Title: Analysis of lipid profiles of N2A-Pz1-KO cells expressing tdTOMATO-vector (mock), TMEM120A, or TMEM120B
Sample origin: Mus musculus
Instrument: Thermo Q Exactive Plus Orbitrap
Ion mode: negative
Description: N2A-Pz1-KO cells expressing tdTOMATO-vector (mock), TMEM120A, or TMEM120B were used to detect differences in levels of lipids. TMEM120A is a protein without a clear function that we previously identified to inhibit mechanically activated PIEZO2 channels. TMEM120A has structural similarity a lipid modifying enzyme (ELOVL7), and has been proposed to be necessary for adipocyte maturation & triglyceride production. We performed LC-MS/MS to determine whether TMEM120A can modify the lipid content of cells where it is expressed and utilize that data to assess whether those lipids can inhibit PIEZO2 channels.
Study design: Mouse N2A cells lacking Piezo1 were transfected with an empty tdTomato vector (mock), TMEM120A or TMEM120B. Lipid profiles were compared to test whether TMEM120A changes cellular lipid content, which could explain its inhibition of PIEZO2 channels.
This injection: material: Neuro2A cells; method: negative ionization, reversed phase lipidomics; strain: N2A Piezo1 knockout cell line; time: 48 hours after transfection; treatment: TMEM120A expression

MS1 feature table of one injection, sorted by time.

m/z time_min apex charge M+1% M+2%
669.4080 9.61 1.3e5 - - -
281.2488 9.61 1.1e5 1 27 -
602.2185 9.61 6.7e4 - - -
403.2678 9.61 6.6e4 - - -
682.3945 9.61 5.9e4 - - -
215.0924 9.61 4.7e4 - - -
753.3852 9.61 4.1e4 - - -
374.2401 9.61 4.1e4 - - -
241.1809 9.61 4.1e4 - - -
253.1445 9.61 3.9e4 - - -
506.3146 9.62 1.3e5 - - -
1108.7570 9.62 7.3e4 1 61 -
1183.7140 9.62 7.0e4 - - -
239.1288 9.62 7.0e4 - - -
241.1445 9.62 6.4e4 - - -
586.3026 9.62 5.7e4 - - -
226.0576 9.63 2.2e5 - - -
583.3360 9.63 1.1e5 1 35 -
664.3703 9.63 7.3e4 - - -
573.3900 9.63 6.8e4 - - -
583.3245 9.63 6.8e4 - - -
1101.7132 9.64 3.1e5 1 56 23
1081.6491 9.64 1.5e5 - - -
726.4569 9.64 8.0e4 - - -
709.4304 9.64 6.3e4 1 47 -
1048.6472 9.64 5.5e4 - - -
694.3944 9.64 5.2e4 - - -
506.3247 9.64 2.7e5 1 32 -
490.2806 9.64 1.1e5 - - -
648.3497 9.64 9.6e4 - - -
273.9763 9.64 6.0e4 - - -
558.3143 9.64 5.2e4 - - -
670.4114 9.64 4.6e4 - - -
410.3275 9.64 4.4e4 - - -
730.3529 9.64 4.2e4 - - -
293.1756 9.64 4.0e4 - - -
249.1495 9.64 3.9e4 - - -
744.3685 9.65 2.6e5 1 41 -
361.2593 9.65 1.6e5 1 20 -
590.3456 9.65 4.3e4 - - -
252.0014 9.65 3.9e4 - - -
642.3770 9.66 1.6e5 1 39 -
233.0452 9.66 5.9e4 - - -
724.3806 9.66 4.6e4 - - -
583.3702 9.67 2.3e5 - - -
826.3724 9.67 9.9e4 - - -
486.8967 9.67 4.6e4 - - -
751.4141 9.67 4.5e4 - - -
808.5000 9.67 4.3e4 - - -
649.3529 9.67 4.0e4 - - -
743.3990 9.68 2.6e5 - - -
483.3323 9.68 7.2e4 - - -
507.3171 9.68 6.6e4 - - -
798.4505 9.69 9.3e4 - - -
654.3622 9.69 4.7e4 - - -
201.0255 9.70 1.4e5 1 17 -
638.3200 9.70 4.4e4 - - -
550.3142 9.71 2.5e5 1 40 -
530.2879 9.71 1.3e5 - - -
1105.6479 9.71 5.8e4 - - -
567.3403 9.71 5.6e4 - - -
492.8881 9.71 4.3e4 - - -
315.2538 9.71 4.1e4 - - -
744.4024 9.71 1.1e5 - - -
608.3562 9.71 7.0e4 - - -
508.3040 9.71 6.1e4 - - -
569.3653 9.71 4.4e4 - - -
1001.6514 9.72 1.5e5 - - -
537.3189 9.72 1.2e5 - - -
522.3000 9.72 1.1e5 1 29 -
1006.6887 9.72 1.1e5 - - -
579.2214 9.72 9.7e4 - - -
1082.6522 9.72 9.0e4 1 50 -
506.3147 9.72 8.8e4 - - -
533.9998 9.72 8.4e4 - - -
1143.5856 9.72 6.1e4 - - -
741.4758 9.72 5.9e4 - - -
694.4309 9.72 4.8e4 - - -
538.3509 9.73 3.1e5 - - -
797.4475 9.73 1.2e5 - - -
1003.5799 9.73 9.7e4 - - -
576.2708 9.73 8.3e4 - - -
1062.5858 9.73 7.5e4 1 46 -
964.6432 9.73 6.2e4 - - -
566.3077 9.73 6.1e4 - - -
484.3311 9.73 6.0e4 - - -
211.0975 9.73 5.7e4 - - -
564.2748 9.73 5.0e4 - - -
526.1647 9.73 4.8e4 - - -
608.3927 9.73 4.4e4 - - -
541.2891 9.74 8.2e4 - - -
1049.6587 9.74 5.4e4 1 49 -
1163.6492 9.74 5.0e4 - - -
478.6276 9.75 1.1e5 1 28 -
477.9628 9.75 8.6e4 1 30 -
618.2889 9.75 8.2e4 - - -
278.1760 9.75 6.3e4 - - -
563.2713 9.76 1.3e5 - - -
1061.5818 9.76 1.0e5 - - -
622.3125 9.76 9.8e4 - - -
539.3543 9.76 9.5e4 - - -
281.2487 9.76 9.1e4 - - -
319.2103 9.77 3.9e4 - - -
685.2020 9.77 5.9e4 - - -
678.4001 9.77 5.8e4 - - -
600.2775 9.77 4.6e4 - - -
259.9992 9.77 4.5e4 - - -
290.9687 9.77 4.3e4 - - -
537.2553 9.77 4.1e4 - - -
531.2912 9.77 4.0e4 - - -
507.2914 9.78 1.8e5 - - -
690.4360 9.78 9.7e4 1 46 -
227.1289 9.78 9.6e4 - - -
1007.6133 9.78 9.0e4 1 65 -
318.9045 9.78 4.3e4 - - -
916.5707 9.80 8.5e4 - - -
710.4258 9.80 4.8e4 - - -
630.3775 9.81 2.2e5 1 39 -
210.9866 9.81 4.6e4 - - -
622.3703 9.82 2.7e5 - - -
959.6507 9.82 1.9e5 1 52 -
724.3037 9.82 1.9e5 - - -
752.4742 9.82 9.1e4 1 48 -
232.0488 9.82 6.0e4 - - -
1041.6521 9.82 5.7e4 - - -
636.2827 9.82 5.5e4 - - -
1061.7172 9.82 4.7e4 - - -
526.3509 9.83 1.2e5 - - -
519.2700 9.83 6.0e4 - - -
547.2837 9.83 4.4e4 - - -
225.1859 9.83 2.4e5 - - -
708.4466 9.83 1.8e5 1 43 -
806.3078 9.83 6.1e4 - - -
651.3511 9.83 4.8e4 - - -
618.2554 9.83 3.9e4 - - -
510.3198 9.84 1.2e5 1 36 -
647.5577 9.84 9.4e4 - - -
704.3741 9.84 8.9e4 - - -
713.4448 9.84 4.6e4 - - -
536.2517 9.85 1.2e5 - - -
690.3999 9.85 5.4e4 - - -
568.3617 9.86 3.0e5 1 28 8
225.1860 9.86 2.9e5 - - -
271.2277 9.86 2.9e5 1 21 -
273.1859 9.86 1.0e5 1 22 -
725.3073 9.86 6.5e4 - - -
466.3297 9.86 5.2e4 - - -
419.2566 9.86 4.2e4 - - -
207.0308 9.86 4.0e4 - - -
439.2733 9.86 4.0e4 - - -
576.3304 9.87 7.0e4 - - -
486.3796 9.87 6.6e4 1 32 -
712.4414 9.88 1.1e5 - - -
623.3739 9.88 9.1e4 - - -
239.0596 9.89 6.9e4 - - -
616.3620 9.89 4.9e4 - - -
421.3170 9.90 9.0e4 - - -
778.4257 9.90 7.7e4 - - -
235.0223 9.90 6.6e4 - - -
518.2860 9.90 6.6e4 - - -
432.3695 9.90 5.5e4 - - -
451.3425 9.90 4.4e4 - - -
710.2883 9.91 4.8e4 - - -
387.2750 9.92 1.6e5 - - -
777.4215 9.92 1.4e5 - - -
983.6135 9.92 6.3e4 1 71 -
226.1893 9.93 6.2e4 - - -
416.3016 9.93 6.2e4 - - -
768.5061 9.93 6.0e4 1 46 -
692.4521 9.94 4.5e4 - - -
610.3127 9.95 2.1e5 1 40 10
512.3352 9.95 1.3e5 1 35 -
463.2828 9.95 9.1e4 - - -
309.2434 9.95 7.4e4 - - -
399.3227 9.95 5.0e4 - - -
520.3016 9.96 1.1e5 - - -
696.4092 9.96 8.5e4 1 54 -
208.9909 9.96 6.6e4 - - -
692.3167 9.96 6.9e4 - - -
466.2938 9.96 6.6e4 1 30 -
688.3828 9.96 5.5e4 - - -
766.4898 9.97 7.3e4 1 51 -
564.3669 9.97 7.2e4 1 41 -
608.3832 9.97 4.5e4 - - -
211.1339 9.99 1.9e5 1 13 -
517.3124 10.00 7.1e4 - - -
607.3805 10.01 1.7e5 - - -
734.4620 10.01 1.3e5 - - -
349.2416 10.01 6.6e4 - - -
650.4399 10.02 7.5e4 1 49 -
516.3091 10.02 2.3e5 - - -
648.3858 10.02 1.1e5 - - -
595.3806 10.02 6.7e4 - - -
735.4653 10.03 4.6e4 - - -
594.3772 10.05 2.2e5 - - -
636.3880 10.06 6.4e4 1 54 -
641.4228 10.06 6.3e4 - - -
730.3896 10.06 5.3e4 1 35 -
649.3894 10.06 4.6e4 - - -
785.4478 10.07 4.1e4 - - -
640.4194 10.09 1.7e5 - - -
532.3041 10.09 7.9e4 - - -
237.1860 10.11 6.4e4 - - -
771.4323 10.12 2.2e5 1 38 9
462.2992 10.12 1.8e5 1 28 -
650.4037 10.12 5.2e4 1 40 -
668.3153 10.14 1.5e5 1 38 -
750.3214 10.14 8.0e4 1 35 -
204.9424 10.15 1.7e5 - - -
389.2696 10.15 9.2e4 - - -
341.2695 10.15 9.8e4 - - -
580.3255 10.16 1.0e5 1 32 -
825.4786 10.16 9.9e4 1 49 16
796.2785 10.16 4.0e4 - - -
358.2961 10.17 7.5e4 - - -
681.2976 10.17 6.4e4 - - -
467.3378 10.17 4.5e4 - - -
698.2876 10.19 2.4e5 1 36 -
671.2670 10.19 1.4e5 1 40 31
215.1288 10.19 6.1e4 - - -
595.3442 10.19 5.3e4 - - -
461.2907 10.20 1.0e5 - - -
795.2756 10.20 8.9e4 - - -
757.3300 10.20 5.8e4 1 51 -
627.3514 10.20 5.5e4 - - -
321.2046 10.20 4.1e4 - - -
381.2046 10.21 4.2e4 - - -
767.2446 10.21 4.2e4 1 49 -
437.2908 10.22 2.7e5 - - -
594.3409 10.22 1.9e5 - - -
411.2976 10.22 4.3e4 - - -
361.2190 10.22 3.9e4 - - -
752.4746 10.22 6.6e4 - - -
738.4562 10.22 6.1e4 1 47 -
799.4633 10.23 7.2e4 - - -
344.2295 10.23 4.7e4 - - -
204.9424 10.24 1.7e5 - - -
347.2415 10.24 1.3e5 1 18 -
447.3326 10.24 4.7e4 - - -
856.5226 10.24 3.8e4 - - -
234.0260 10.25 1.2e5 - - -
303.2348 10.25 7.1e4 - - -
694.4678 10.25 5.8e4 - - -
413.2908 10.26 1.2e5 - - -
323.2202 10.26 7.6e4 - - -
438.2936 10.26 6.4e4 - - -
554.3253 10.27 2.8e5 1 31 -
345.2259 10.27 9.2e4 1 19 -
381.3373 10.27 6.0e4 1 35 -
644.3930 10.28 8.2e4 - - -
585.3518 10.28 6.2e4 1 28 -
203.0347 10.28 4.0e4 - - -
828.3883 10.28 1.1e5 - - -
206.0070 10.28 1.0e5 - - -
552.3301 10.28 9.1e4 1 37 -
382.2961 10.28 5.7e4 - - -
732.3687 10.28 3.9e4 1 44 -
746.3843 10.29 2.7e5 1 35 9
596.3564 10.29 1.2e5 1 32 -
508.3405 10.29 7.4e4 - - -
554.3825 10.29 6.5e4 - - -
650.3651 10.29 6.0e4 1 40 -
346.2452 10.29 6.0e4 - - -
1105.7449 10.29 5.7e4 1 73 26
620.3569 10.29 4.2e4 - - -
313.2747 10.29 3.9e4 - - -
568.3620 10.30 2.5e5 1 25 -
251.2016 10.30 1.3e5 - - -
260.0452 10.30 1.2e5 - - -
306.0449 10.30 1.1e5 - - -
817.4522 10.30 9.1e4 1 52 -
238.0374 10.30 8.2e4 - - -
558.3332 10.30 7.7e4 1 35 29
632.3934 10.30 7.0e4 - - -
726.3972 10.30 4.3e4 - - -
665.3837 10.31 2.5e5 1 22 -
725.4449 10.31 4.9e4 - - -
829.3917 10.31 4.4e4 - - -
910.3924 10.31 4.4e4 - - -
640.3360 10.31 4.1e4 - - -
610.3727 10.32 1.1e5 1 36 -
433.3170 10.33 6.0e4 - - -
564.3308 10.33 4.9e4 - - -
495.3088 10.34 6.0e4 1 34 -
275.2015 10.36 4.9e4 - - -
233.0450 10.36 4.7e4 - - -
692.4519 10.39 1.3e5 1 45 -
305.0486 10.39 9.1e4 - - -
285.2434 10.39 4.3e4 - - -
740.4726 10.40 1.8e5 1 38 -
578.3463 10.40 1.4e5 1 32 -
724.4413 10.40 9.5e4 - - -
604.3616 10.40 8.6e4 1 37 -
564.3441 10.40 6.9e4 1 34 -
1003.6760 10.40 4.5e4 1 39 -
762.4951 10.40 4.3e4 - - -
202.0383 10.40 4.1e4 - - -
846.2702 10.41 5.1e4 - - -
204.9424 10.42 1.8e5 - - -
644.3156 10.42 1.1e5 1 33 -
387.0038 10.42 4.0e4 - - -
836.4941 10.43 4.8e4 1 57 -
287.2227 10.43 4.7e4 - - -
342.2470 10.44 2.7e5 1 25 -
463.3065 10.44 6.8e4 - - -
690.3976 10.45 2.0e5 1 35 -
772.4017 10.45 7.0e4 1 42 -
1029.6915 10.45 5.5e4 - - -
334.2294 10.45 4.5e4 - - -
289.2191 10.46 1.8e5 1 16 15
433.3322 10.46 1.4e5 - - -
612.3282 10.46 8.6e4 1 39 -
473.2107 10.46 6.5e4 - - -
634.3724 10.46 4.6e4 - - -
313.2383 10.47 1.4e5 - - -
518.3248 10.47 8.7e4 1 43 -
726.3196 10.47 4.4e4 - - -
323.1894 10.47 9.1e4 - - -
288.2227 10.47 4.3e4 - - -
209.9902 10.47 4.2e4 - - -
610.3995 10.48 1.4e5 - - -
332.2296 10.48 1.2e5 - - -
391.2076 10.48 1.2e5 - - -
333.2260 10.49 2.4e5 - - -
207.9945 10.50 5.1e4 - - -
233.0453 10.50 4.2e4 - - -
204.9424 10.51 1.9e5 - - -
466.3020 10.51 7.6e4 - - -
434.3356 10.51 4.6e4 - - -
555.2138 10.51 4.3e4 - - -
523.3848 10.52 1.3e5 1 28 -
403.3064 10.52 1.3e5 - - -
618.3777 10.52 1.3e5 - - -
439.2830 10.52 1.0e5 1 26 36
265.0300 10.52 5.3e4 - - -
638.4037 10.52 5.3e4 - - -
304.0522 10.53 4.5e4 - - -
493.3532 10.54 6.0e4 1 31 -
383.2203 10.54 5.7e4 - - -
406.2454 10.54 5.6e4 - - -
825.4786 10.54 5.2e4 - - -
237.0410 10.54 4.6e4 - - -
619.3810 10.54 4.4e4 - - -
313.0784 10.56 4.7e4 - - -
361.2573 10.56 4.2e4 - - -
233.0451 10.56 3.8e4 - - -
233.0297 10.57 6.0e4 - - -
650.3437 10.57 5.0e4 1 46 -
359.2202 10.57 3.9e4 - - -
407.2417 10.58 7.4e4 - - -
435.2579 10.58 6.0e4 - - -
834.3390 10.58 5.0e4 - - -
670.3309 10.59 2.4e5 - - -
1013.6606 10.59 5.6e4 1 55 -
652.4195 10.59 4.8e4 1 45 -
383.2417 10.59 4.1e4 - - -
768.5058 10.60 1.1e5 - - -
780.5054 10.60 3.0e5 1 47 -
736.4777 10.60 1.0e5 - - -
359.2914 10.61 1.1e5 - - -
365.2463 10.61 5.7e4 - - -
465.2985 10.62 5.7e4 - - -
382.2962 10.62 4.8e4 - - -
556.3409 10.63 1.6e5 1 33 -
671.3344 10.63 8.6e4 - - -
564.2837 10.63 5.2e4 - - -
737.4810 10.63 3.9e4 - - -
752.3371 10.65 1.2e5 1 36 -
376.2817 10.65 4.4e4 - - -
534.3196 10.66 9.9e4 - - -
591.3026 10.66 4.3e4 - - -
368.2627 10.66 3.9e4 - - -
566.3827 10.66 1.7e5 1 36 -
255.2225 10.66 5.9e4 - - -
590.3344 10.66 4.4e4 - - -
265.2172 10.66 4.2e4 - - -
374.3103 10.67 1.8e5 - - -
489.3431 10.67 1.4e5 1 32 -
349.2626 10.68 4.9e4 - - -
239.0338 10.69 7.3e4 - - -
461.3118 10.70 2.3e5 1 33 -
307.0412 10.70 7.7e4 - - -
827.4944 10.70 5.6e4 1 51 -
596.3929 10.72 9.4e4 1 32 -
635.4124 10.72 4.6e4 - - -
624.3883 10.73 8.0e4 1 46 -
651.4050 10.73 7.2e4 1 23 -
732.4054 10.73 7.1e4 1 38 -
769.5093 10.74 4.8e4 - - -
554.3827 10.74 4.1e4 1 45 -
642.4351 10.75 2.0e5 1 35 -
401.2908 10.75 6.4e4 - - -
650.4015 10.76 2.0e5 - - -
439.3065 10.76 1.2e5 - - -
230.9388 10.76 3.9e4 - - -
422.3504 10.77 3.0e5 1 28 -
678.4366 10.77 7.6e4 - - -
581.2294 10.77 5.8e4 1 25 -
634.4088 10.78 1.3e5 - - -
434.3356 10.78 5.1e4 - - -
